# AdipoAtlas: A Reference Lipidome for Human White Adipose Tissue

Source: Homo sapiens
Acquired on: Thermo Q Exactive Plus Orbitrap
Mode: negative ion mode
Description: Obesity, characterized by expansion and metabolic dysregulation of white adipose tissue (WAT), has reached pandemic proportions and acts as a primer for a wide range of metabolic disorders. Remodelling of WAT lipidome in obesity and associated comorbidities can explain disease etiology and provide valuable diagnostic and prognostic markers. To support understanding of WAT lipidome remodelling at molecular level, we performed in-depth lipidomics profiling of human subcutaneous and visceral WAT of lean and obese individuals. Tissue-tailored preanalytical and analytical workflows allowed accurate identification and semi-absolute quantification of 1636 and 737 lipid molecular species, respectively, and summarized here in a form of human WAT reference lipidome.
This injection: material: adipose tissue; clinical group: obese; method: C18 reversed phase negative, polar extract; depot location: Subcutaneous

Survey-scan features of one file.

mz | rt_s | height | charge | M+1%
529.188 | 513 | 4.9e4 | 1 | 28
597.176 | 513 | 4.7e4 | 1 | 30
704.337 | 513 | 4.6e4 | 1 | 35
393.213 | 514 | 1.1e5 | - | -
441.207 | 514 | 8.1e4 | 1 | 27
427.163 | 514 | 5.6e4 | 1 | 28
647.447 | 514 | 4.4e4 | 1 | 48
466.166 | 514 | 4.3e4 | 1 | 26
204.124 | 514 | 4.2e4 | - | -
483.195 | 515 | 6.2e4 | 1 | 23
391.262 | 515 | 5.9e4 | - | -
425.163 | 515 | 3.6e4 | - | -
329.249 | 515 | 1.0e6 | 1 | 25
347.220 | 515 | 1.4e5 | - | -
159.939 | 515 | 7.9e4 | - | -
387.160 | 515 | 4.3e4 | 1 | 37
377.131 | 515 | 3.6e4 | - | -
415.208 | 516 | 1.4e5 | 1 | 26
160.974 | 516 | 5.0e4 | - | -
397.236 | 516 | 4.0e4 | 1 | 28
161.936 | 516 | 3.6e4 | - | -
325.238 | 516 | 4.8e4 | 1 | 26
409.191 | 517 | 2.6e5 | 1 | 21
551.183 | 517 | 5.9e4 | - | -
478.182 | 517 | 5.8e4 | - | -
134.865 | 517 | 9.6e5 | - | -
349.242 | 517 | 2.8e5 | 1 | 20
570.368 | 517 | 4.5e4 | - | -
619.170 | 517 | 4.1e4 | - | -
462.203 | 517 | 3.5e4 | - | -
419.180 | 520 | 1.3e5 | - | -
504.442 | 520 | 6.6e4 | 1 | 42
294.953 | 521 | 8.6e4 | - | -
480.309 | 522 | 1.3e5 | 1 | 24
737.427 | 523 | 3.5e4 | - | -
739.443 | 524 | 6.0e4 | - | -
288.936 | 524 | 6.6e4 | - | -
396.218 | 526 | 6.4e5 | 1 | 23
740.446 | 526 | 3.8e4 | - | -
391.262 | 529 | 3.9e4 | - | -
